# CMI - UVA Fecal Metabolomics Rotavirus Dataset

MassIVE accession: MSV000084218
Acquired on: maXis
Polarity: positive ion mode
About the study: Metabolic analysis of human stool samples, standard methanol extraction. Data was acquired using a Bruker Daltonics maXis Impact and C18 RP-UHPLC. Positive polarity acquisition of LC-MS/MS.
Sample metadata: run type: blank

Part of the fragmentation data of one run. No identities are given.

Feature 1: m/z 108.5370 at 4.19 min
77.0016(24)
77.9986(24)
81.0713(12)
82.9957(13)
86.0069(16)
87.0036(82)
96.0090(100)
105.0148(40)
105.0394(15)
106.0265(17)

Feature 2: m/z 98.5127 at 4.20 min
77.9996(10)
85.0226(9)
87.0038(91)
88.0040(13)
88.0222(61)
88.1144(9)
96.0096(100)
97.0001(9)

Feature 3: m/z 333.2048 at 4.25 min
85.1008(4)
86.0957(4)
118.0888(9)
119.0866(5)
123.0786(5)
155.0289(6)
161.1005(7)
165.1313(6)
211.1685(6)
243.0893(4)
243.1098(6)
255.1274(6)
257.0680(5)
277.1835(4)
297.2062(7)
313.2157(10)
323.1403(5)
333.2037(100)

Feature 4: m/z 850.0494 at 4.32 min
153.9869(3)
154.9966(3)
175.9919(4)
225.9300(3)
227.9262(5)
228.9067(3)
245.9381(3)
319.9264(2)
320.9206(3)
346.9798(2)
543.9691(4)
563.9596(4)
675.9945(4)
695.9678(3)
807.9972(100)
808.9952(16)
810.0012(3)
850.0457(12)

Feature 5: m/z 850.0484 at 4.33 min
167.9405(3)
175.9875(3)
212.9165(4)
227.9308(4)
228.9108(5)
245.9361(6)
246.9240(6)
248.9148(3)
299.9286(4)
317.9417(3)
583.9839(5)
675.9788(9)
676.9918(3)
695.9856(4)
808.0027(100)
809.0029(17)
810.0127(3)
850.0497(12)

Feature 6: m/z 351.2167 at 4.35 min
133.9698(14)
150.8955(20)
179.0634(15)
203.1122(17)
209.0364(20)
228.9046(16)
249.1461(24)
251.1252(15)
263.1256(16)
263.1633(49)
265.1380(18)
271.2054(16)
272.2015(15)
279.1612(25)
293.2032(18)
297.2232(22)
349.1991(68)
351.2137(100)

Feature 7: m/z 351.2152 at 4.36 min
96.0532(19)
136.0226(18)
139.0193(19)
149.1012(20)
157.0255(26)
181.0970(24)
181.1245(18)
209.1130(18)
237.1095(34)
239.1301(18)
263.1619(56)
265.1381(28)
277.1798(27)
296.0284(18)
333.2022(24)
334.9257(19)
349.1949(32)
351.2104(100)

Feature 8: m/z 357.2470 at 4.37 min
77.0058(33)
95.0169(48)
95.9847(18)
144.0014(20)
159.0545(28)
167.1451(20)
173.0699(28)
187.0788(21)
193.1198(23)
209.0800(20)
225.0881(20)
241.1410(22)
262.0117(20)
295.0579(20)
337.2189(100)
339.2098(21)
339.2435(69)
341.2552(38)

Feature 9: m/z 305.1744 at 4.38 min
80.0571(11)
123.1117(14)
130.9252(11)
140.9151(11)
153.0909(12)
182.9575(13)
190.1672(10)
193.1028(13)
195.1456(14)
206.0747(13)
208.1802(12)
247.0863(12)
247.8843(13)
248.1232(14)
263.1691(16)
268.2079(16)
299.0210(16)
305.1750(100)

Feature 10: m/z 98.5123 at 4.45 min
75.0255(10)
77.0198(7)
78.0002(18)
80.9396(5)
85.0214(2)
86.0073(16)
87.0040(100)
88.0057(9)
88.0238(25)
93.0059(7)
94.0157(7)
95.0112(12)
95.0301(7)
95.9892(7)
96.0103(71)
97.0116(12)

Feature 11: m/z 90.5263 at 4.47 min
79.0187(31)
87.0054(15)
88.0236(100)

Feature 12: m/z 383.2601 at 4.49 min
85.0646(6)
95.0487(7)
121.0655(6)
169.1592(7)
189.0078(9)
189.9933(8)
242.0351(7)
247.0799(14)
251.0629(6)
322.2496(7)
325.2245(9)
331.0985(7)
337.2342(7)
344.1667(6)
357.0473(6)
361.1560(8)
381.2470(44)
383.2625(100)

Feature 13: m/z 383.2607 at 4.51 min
86.1031(5)
111.0013(5)
122.0066(5)
226.1253(6)
250.1462(5)
271.0035(4)
279.2122(5)
281.1392(5)
289.2228(4)
291.1994(4)
319.1968(6)
322.0552(5)
323.2247(4)
331.1609(5)
333.6819(4)
345.1103(5)
381.2468(42)
383.2631(100)

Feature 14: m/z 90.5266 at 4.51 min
79.0197(45)
85.0230(51)
87.0054(41)
88.0243(100)

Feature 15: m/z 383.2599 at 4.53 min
81.0329(3)
83.0616(3)
98.9201(3)
118.9218(3)
173.9910(3)
177.0365(3)
190.9994(3)
219.0903(3)
264.0759(4)
285.1794(4)
323.2208(3)
331.2225(3)
332.3128(3)
343.1796(4)
349.3111(3)
365.1217(3)
381.2475(21)
383.2607(100)

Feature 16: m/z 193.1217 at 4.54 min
107.0478(100)
109.1013(57)
116.9666(31)
131.9331(32)
135.0459(94)
135.1156(52)
151.0856(43)
153.1403(68)
154.0820(42)
171.0927(56)
182.1076(65)
185.0575(48)
187.9561(38)

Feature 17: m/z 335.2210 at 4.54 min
141.9868(5)
144.9642(7)
179.1362(6)
194.9484(6)
196.0743(6)
199.0939(5)
217.0783(5)
225.1040(6)
243.2109(6)
247.1614(5)
251.1215(6)
254.1255(5)
279.2394(6)
285.0384(5)
313.0465(5)
314.2199(5)
333.2046(44)
335.2238(100)

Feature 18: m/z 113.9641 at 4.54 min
90.9491(9)
97.0709(21)
104.0123(15)
113.9655(100)

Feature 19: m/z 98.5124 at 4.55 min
78.0000(8)
79.0166(11)
82.9955(8)
85.0258(17)
85.8991(9)
87.0059(81)
88.0056(19)
88.0244(24)
90.9493(7)
91.0276(13)
94.0290(19)
95.0060(15)
95.0740(10)
96.0110(100)
97.0063(10)

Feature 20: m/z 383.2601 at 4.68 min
113.9655(4)
121.0147(5)
155.0012(4)
165.0051(4)
209.0652(4)
233.1406(5)
241.7335(6)
248.1576(4)
273.9853(5)
283.0792(5)
309.1102(4)
336.9745(4)
341.1441(3)
365.2333(3)
365.2656(6)
367.2693(4)
381.2438(33)
383.2621(100)

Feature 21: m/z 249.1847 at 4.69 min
81.0735(11)
111.0060(10)
131.9474(10)
132.9251(9)
134.8895(9)
136.0865(10)
138.9898(9)
149.1220(10)
152.9778(11)
173.8029(11)
177.0692(9)
187.0247(10)
190.1049(14)
199.0655(9)
204.0931(11)
219.0192(10)
223.2163(9)
249.1853(100)

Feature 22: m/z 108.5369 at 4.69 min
77.9985(20)
80.0625(7)
82.9960(21)
86.0051(12)
87.0050(73)
90.9032(8)
95.0310(10)
96.0110(100)
96.0358(14)
98.9404(9)
98.9845(10)
105.0153(15)

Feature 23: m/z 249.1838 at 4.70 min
110.9773(7)
150.0990(12)
151.0726(8)
168.9244(8)
168.9909(10)
174.0864(11)
187.2064(11)
188.0249(12)
208.1076(5)
219.0174(9)
235.0608(9)
245.1030(10)
249.1858(100)

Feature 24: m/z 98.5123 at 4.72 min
76.0155(7)
77.9920(8)
79.0189(14)
87.0045(83)
88.0256(48)
95.0103(30)
95.0320(7)
96.0107(100)
97.0116(23)

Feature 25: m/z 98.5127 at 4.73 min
78.0024(9)
79.0192(24)
80.0486(6)
80.9722(8)
85.0221(14)
86.0070(8)
86.9565(5)
87.0042(93)
87.0255(8)
88.0040(15)
88.0235(45)
96.0106(100)
96.0483(4)
97.0081(9)

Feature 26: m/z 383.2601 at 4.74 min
97.0655(3)
115.9528(3)
123.0436(3)
145.0668(5)
183.1377(3)
213.1108(4)
223.9267(4)
225.0933(3)
239.1308(4)
241.9732(3)
255.1271(4)
298.9384(3)
331.2181(4)
346.7047(4)
365.2475(8)
381.2469(57)
381.3280(5)
383.2600(100)

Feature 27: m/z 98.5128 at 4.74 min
78.0004(6)
78.9997(7)
79.0166(6)
82.9934(8)
84.9461(4)
85.0226(12)
87.0044(58)
88.0032(20)
88.0233(20)
89.9381(3)
94.0290(5)
96.0103(100)
97.0090(17)

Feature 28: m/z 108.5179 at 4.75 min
77.9982(19)
79.0589(10)
82.9945(20)
86.0058(23)
87.0051(100)
95.0158(32)
96.0104(72)
99.9396(11)
100.0284(15)

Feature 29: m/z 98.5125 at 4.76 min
77.9985(21)
79.0166(35)
80.0098(10)
83.9385(6)
85.0217(19)
87.0050(100)
88.0241(56)
95.8736(6)
96.0106(97)
97.0099(37)

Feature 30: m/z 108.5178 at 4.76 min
79.0199(9)
87.0053(77)
87.0691(13)
90.9017(5)
95.0131(13)
96.0100(100)
97.9358(13)
105.0393(15)

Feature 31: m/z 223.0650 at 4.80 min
87.9492(18)
91.0581(19)
113.9638(22)
114.9517(19)
124.0280(33)
135.0452(43)
137.0973(20)
159.9707(39)
161.0113(24)
177.9705(19)
191.0020(28)
200.9817(23)
207.0359(100)
209.0157(35)
210.0154(34)
210.9470(18)
212.1433(31)
223.0627(56)

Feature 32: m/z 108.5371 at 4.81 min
86.0071(22)
87.0052(71)
88.0244(11)
90.9509(9)
92.0477(13)
96.0101(100)
105.0169(12)
106.0131(8)

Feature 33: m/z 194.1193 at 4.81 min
79.0557(12)
108.0671(15)
125.0602(13)
133.0845(13)
135.0453(32)
136.0461(19)
138.0656(13)
138.1746(16)
139.0398(17)
151.9414(19)
157.0901(18)
162.8997(14)
163.0121(17)
164.0946(12)
172.1019(17)
172.9527(17)
187.0048(13)
194.1180(100)

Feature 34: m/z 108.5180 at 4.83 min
81.0318(8)
86.0081(22)
86.0283(6)
87.0051(87)
87.0984(7)
88.0049(7)
95.0136(30)
96.0099(100)
96.0378(9)
97.9893(2)
98.0097(8)
99.0067(3)
101.0113(7)
105.0128(14)
105.0397(9)
106.0143(9)

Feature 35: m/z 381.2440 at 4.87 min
95.0861(3)
110.1055(4)
130.8903(3)
139.1098(4)
152.0621(4)
154.0076(4)
157.0217(4)
176.9753(3)
194.9188(4)
241.0310(4)
264.0956(4)
273.9634(4)
295.1935(3)
313.1994(3)
321.2583(5)
344.6768(4)
377.6698(3)
381.2450(100)

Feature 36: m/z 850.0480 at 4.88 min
154.9998(3)
175.9933(3)
212.9181(3)
225.9315(2)
227.9286(3)
228.9126(2)
242.0831(2)
245.9412(4)
247.9346(2)
248.9185(2)
299.9329(2)
319.9372(4)
563.9633(3)
675.9801(7)
695.9930(3)
808.0018(100)
809.0078(21)
850.0447(12)

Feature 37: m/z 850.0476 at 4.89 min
175.9902(3)
182.9683(2)
185.9626(2)
212.9153(4)
227.9273(4)
233.9882(3)
244.9305(2)
245.9389(6)
248.9135(3)
317.9414(3)
461.9922(3)
563.9643(5)
675.9816(8)
694.0027(3)
808.0016(100)
808.6849(3)
808.9991(19)
850.0509(11)

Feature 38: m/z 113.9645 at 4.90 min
90.9479(78)
91.9509(11)
97.9904(11)
99.0032(11)
100.0092(23)
113.9645(100)

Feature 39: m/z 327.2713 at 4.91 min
77.0057(100)
95.0161(64)
95.0490(39)
95.0872(19)
131.0504(26)
139.0759(35)
162.0298(19)
179.1454(49)
193.0979(19)
197.1557(20)
245.2001(20)
265.1838(26)
269.2173(22)
275.2095(30)
293.2093(21)
295.2270(48)
325.2661(25)
327.2736(50)

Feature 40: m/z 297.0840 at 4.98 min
95.0860(22)
191.0009(33)
205.0198(16)
209.0126(61)
210.9952(28)
225.0420(77)
226.0461(19)
227.0215(39)
248.9906(46)
265.0204(54)
266.0252(22)
267.0004(100)
269.0035(19)
279.2358(22)
281.0499(32)
282.0498(21)
283.0341(56)
284.0375(28)

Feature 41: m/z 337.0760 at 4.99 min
107.0455(8)
123.1175(6)
163.0977(6)
218.8719(9)
226.1034(6)
227.0394(6)
229.0381(6)
267.0097(7)
276.2039(7)
277.1852(6)
291.2034(6)
297.6956(6)
301.1365(6)
319.2357(6)
321.2315(6)
323.2367(7)
335.2198(53)
337.0777(100)

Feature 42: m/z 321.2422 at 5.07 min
80.0212(3)
150.9320(3)
167.9524(3)
169.0807(3)
199.1734(4)
212.8790(4)
234.1543(3)
235.1958(4)
247.9319(4)
261.0446(3)
284.1937(4)
296.9438(4)
298.8895(4)
301.0789(4)
305.2395(4)
319.1944(7)
319.2224(25)
321.2436(100)

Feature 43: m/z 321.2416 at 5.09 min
83.0879(7)
90.9490(7)
93.0717(7)
136.9523(6)
137.0562(7)
166.9477(7)
176.0071(8)
227.0686(5)
231.0550(10)
240.1117(6)
257.1115(10)
262.1124(6)
272.9423(7)
280.6966(9)
307.2219(14)
319.1462(12)
319.2273(78)
321.2423(100)

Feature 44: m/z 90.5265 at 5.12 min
79.0172(100)
85.0203(32)
86.0200(29)
87.0056(44)
88.0209(76)
88.0568(9)
88.1254(13)

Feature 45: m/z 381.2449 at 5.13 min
77.0037(7)
83.9465(5)
105.0411(5)
131.0241(8)
159.1036(7)
165.0553(7)
167.0367(7)
209.0775(7)
212.1346(5)
226.9964(8)
245.1585(7)
251.1582(6)
300.9002(5)
344.2623(10)
357.1948(6)
363.2362(5)
365.2554(5)
381.2451(100)

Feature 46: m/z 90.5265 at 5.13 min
76.0159(6)
79.0183(31)
87.0027(4)
88.0233(100)

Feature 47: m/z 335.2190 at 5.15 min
95.0157(9)
111.0451(11)
125.0198(8)
135.0752(12)
169.0874(8)
170.0544(8)
176.1099(10)
177.0860(14)
186.9951(10)
191.0326(8)
196.0662(9)
235.1662(7)
243.2080(9)
249.1416(8)
302.1813(8)
304.7026(9)
333.2058(100)
335.2235(71)

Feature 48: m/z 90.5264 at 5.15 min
76.0216(11)
79.0182(22)
85.0217(11)
87.0057(25)
88.0250(100)

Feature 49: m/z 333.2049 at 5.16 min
77.0048(9)
80.9462(9)
98.9743(9)
110.0983(8)
121.0129(10)
121.1028(8)
125.0989(12)
135.1141(9)
145.1044(9)
172.8752(9)
192.0004(9)
223.1671(8)
236.0857(8)
252.0473(12)
267.0190(8)
303.1306(8)
331.3011(15)
333.2048(100)

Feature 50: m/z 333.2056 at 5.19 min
75.0263(4)
77.0053(5)
85.1070(4)
89.0600(4)
93.0700(5)
99.0491(4)
113.0589(4)
131.0876(4)
133.0959(4)
141.1242(4)
153.0087(4)
186.9950(4)
190.0196(4)
217.8387(4)
238.1044(4)
292.2209(5)
327.2712(4)
333.2071(100)

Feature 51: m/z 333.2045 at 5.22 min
85.0468(13)
100.0470(10)
133.0169(10)
135.0880(10)
151.1093(10)
153.0616(10)
172.1113(11)
208.8597(9)
210.2045(12)
221.1056(11)
221.8920(10)
240.2780(12)
251.1325(11)
263.1808(10)
296.7766(10)
310.8929(12)
331.3037(16)
333.2078(100)

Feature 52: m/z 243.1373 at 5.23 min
97.1040(9)
105.0055(4)
149.1358(5)
154.0782(6)
159.9713(12)
167.1172(7)
169.9961(5)
173.1334(4)
188.0790(6)
191.1812(5)
193.0145(5)
203.0383(5)
207.1237(6)
227.1363(6)
227.2025(6)
230.1250(8)
237.0106(5)
243.1378(100)

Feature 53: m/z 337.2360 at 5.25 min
84.9660(16)
99.9879(16)
137.0599(14)
137.0875(17)
139.0784(15)
165.0938(20)
167.0694(15)
177.0880(20)
179.1406(16)
183.1107(23)
191.7740(45)
210.9897(16)
235.1391(20)
247.1736(14)
263.1640(16)
279.1879(16)
335.2245(100)
335.3033(21)

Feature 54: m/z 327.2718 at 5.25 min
77.0066(100)
81.0710(31)
83.0873(17)
95.0018(16)
95.0163(63)
97.1025(33)
98.0022(15)
113.0262(15)
117.0725(15)
119.0172(16)
123.0807(30)
125.0416(15)
171.0134(16)
197.0818(23)
227.1196(21)
275.1931(24)
325.2556(25)
327.2703(81)

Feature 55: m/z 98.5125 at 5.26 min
78.0002(42)
78.9967(8)
82.9967(12)
85.0227(8)
86.0056(8)
87.0046(100)
88.0040(13)
88.0238(20)
89.9434(4)
90.9441(9)
95.0117(6)
96.0103(91)
96.0410(11)
97.0102(79)

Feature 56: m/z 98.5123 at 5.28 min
76.0188(7)
77.9920(5)
78.9984(9)
79.0194(15)
85.0209(4)
86.0078(11)
87.0044(100)
88.0051(23)
88.0225(18)
90.9513(3)
96.0111(53)
97.0103(18)

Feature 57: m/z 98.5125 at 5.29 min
77.9997(9)
78.9987(6)
79.0183(7)
83.9979(8)
87.0039(96)
88.0035(16)
88.0237(64)
90.0065(7)
96.0099(100)
97.0113(39)

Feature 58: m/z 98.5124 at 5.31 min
78.0009(20)
79.0010(4)
79.0219(3)
81.0689(3)
82.9976(3)
87.0043(32)
88.0058(4)
88.0240(13)
95.0222(3)
96.0102(100)
96.0356(6)
97.0104(19)

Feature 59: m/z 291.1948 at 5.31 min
124.0818(11)
125.0722(8)
183.1439(8)
186.9612(9)
192.9814(11)
213.1239(3)
219.1297(16)
227.0254(9)
229.0284(9)
242.9675(5)
247.0166(6)
248.9158(6)
277.1675(13)
289.0757(7)
291.1935(100)

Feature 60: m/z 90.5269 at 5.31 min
76.0144(7)
79.0173(8)
85.0213(11)
87.0046(15)
88.0236(100)

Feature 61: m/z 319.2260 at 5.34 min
81.0338(2)
85.0273(2)
99.0465(2)
121.0622(2)
130.0234(2)
172.9858(2)
191.0418(2)
219.9936(2)
223.1080(3)
227.0387(2)
232.9786(2)
249.1133(2)
263.1948(3)
266.1114(2)
283.0829(2)
299.0460(2)
301.2520(2)
319.2254(100)

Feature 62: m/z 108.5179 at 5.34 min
77.9989(7)
81.0674(4)
81.9384(7)
82.9967(9)
86.0065(15)
87.0039(99)
90.9483(5)
94.9070(3)
95.0114(10)
96.0097(100)
96.0335(7)
98.0124(7)
102.1103(3)
104.0133(8)
105.0197(7)

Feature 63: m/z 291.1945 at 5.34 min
127.0445(5)
138.0082(7)
150.9370(7)
151.0273(8)
155.1128(9)
163.0305(6)
170.9737(7)
170.9911(6)
176.9592(7)
178.1079(9)
181.0020(6)
191.9417(6)
198.9652(6)
204.0144(7)
227.0271(10)
245.2346(6)
248.1590(8)
291.1950(100)

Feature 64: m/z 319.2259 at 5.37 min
86.0963(1)
99.0439(2)
129.0615(2)
133.1049(2)
135.1188(2)
179.1026(1)
181.1653(2)
211.0287(1)
227.1982(2)
256.0988(2)
275.1926(1)
279.1476(1)
280.1740(1)
285.1411(1)
299.2543(2)
317.1449(2)
317.2576(2)
319.2269(100)

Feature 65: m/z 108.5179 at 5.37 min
77.9992(16)
82.9952(24)
86.0065(12)
87.0033(100)
89.0047(11)
90.8981(10)
90.9879(19)
93.9068(10)
95.0105(7)
96.0091(84)
97.0097(17)
97.0286(20)
99.0130(19)
105.0173(33)

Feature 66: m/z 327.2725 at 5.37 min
77.0048(100)
93.0688(16)
95.0160(88)
95.0840(33)
98.1056(16)
113.0267(41)
128.9294(17)
137.0487(15)
159.0885(29)
168.9859(15)
172.0282(16)
189.0447(17)
249.2722(21)
261.1392(17)
279.1531(17)
293.2205(43)
325.2609(27)
327.2722(88)

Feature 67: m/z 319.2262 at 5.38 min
82.0742(3)
85.0286(2)
115.0730(2)
149.0068(2)
173.0473(2)
178.0767(2)
193.0457(2)
251.1502(2)
258.2604(2)
259.1585(2)
260.9404(2)
261.2073(2)
277.1706(2)
292.2122(2)
295.1803(3)
317.1428(2)
317.2054(4)
319.2262(100)

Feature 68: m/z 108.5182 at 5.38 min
77.9968(8)
81.0711(6)
81.9381(7)
86.0061(9)
87.0041(67)
90.8674(3)
90.9024(13)
90.9504(11)
94.0118(8)
94.0277(4)
95.0125(8)
96.0097(100)
97.0106(19)
98.0045(11)
101.0120(5)
104.0123(14)

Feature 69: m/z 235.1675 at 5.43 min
76.9326(57)
90.9015(57)
115.0735(76)
131.0865(80)
134.0982(55)
136.0524(67)
161.0089(94)
179.8804(73)
199.0074(61)
202.1325(84)
203.0211(63)
208.2574(65)
212.1127(69)
214.1199(100)
218.9202(65)
221.1434(73)
222.1557(67)
223.0471(100)

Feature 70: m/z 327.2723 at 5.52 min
77.0050(100)
78.0046(14)
83.0863(11)
95.0171(18)
95.0523(15)
97.0997(12)
111.1098(16)
119.0544(17)
123.0433(13)
129.0714(12)
147.9879(17)
195.1388(12)
227.9509(17)
240.1185(12)
241.2198(12)
271.1077(12)
294.1294(18)
325.0550(12)

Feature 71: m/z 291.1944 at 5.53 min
112.0869(9)
155.0024(6)
165.0413(7)
165.0864(10)
172.9567(7)
174.8511(7)
207.0383(6)
211.0273(9)
211.0688(7)
225.0484(7)
225.0878(6)
227.0284(6)
246.1423(7)
276.1385(6)
278.1183(7)
279.2025(8)
281.0952(9)
291.1971(100)

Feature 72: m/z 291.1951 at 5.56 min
80.9501(3)
95.0172(3)
125.0452(4)
125.0941(4)
130.8911(4)
171.0159(4)
214.0455(4)
214.9388(4)
224.9349(4)
225.0425(5)
227.0272(4)
227.1197(4)
240.1196(5)
247.0827(4)
259.8580(4)
268.1198(5)
280.9209(4)
291.1961(100)

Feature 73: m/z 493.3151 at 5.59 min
96.0858(1)
123.0431(1)
144.0411(1)
155.0706(2)
188.0146(1)
194.9736(1)
206.1644(1)
211.1016(1)
214.9409(1)
232.0926(1)
243.1182(1)
260.0881(1)
307.1556(1)
333.2513(1)
376.2378(1)
421.2061(1)
473.1926(1)
493.3172(100)

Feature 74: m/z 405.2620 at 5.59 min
141.0528(3)
142.0785(2)
169.0894(3)
185.0894(3)
207.0328(4)
211.0459(3)
223.0665(15)
224.0626(3)
225.0505(3)
234.9895(3)
256.0208(3)
263.2390(3)
276.1494(3)
299.0582(3)
328.2727(3)
363.2366(2)
394.2162(2)
405.2623(100)
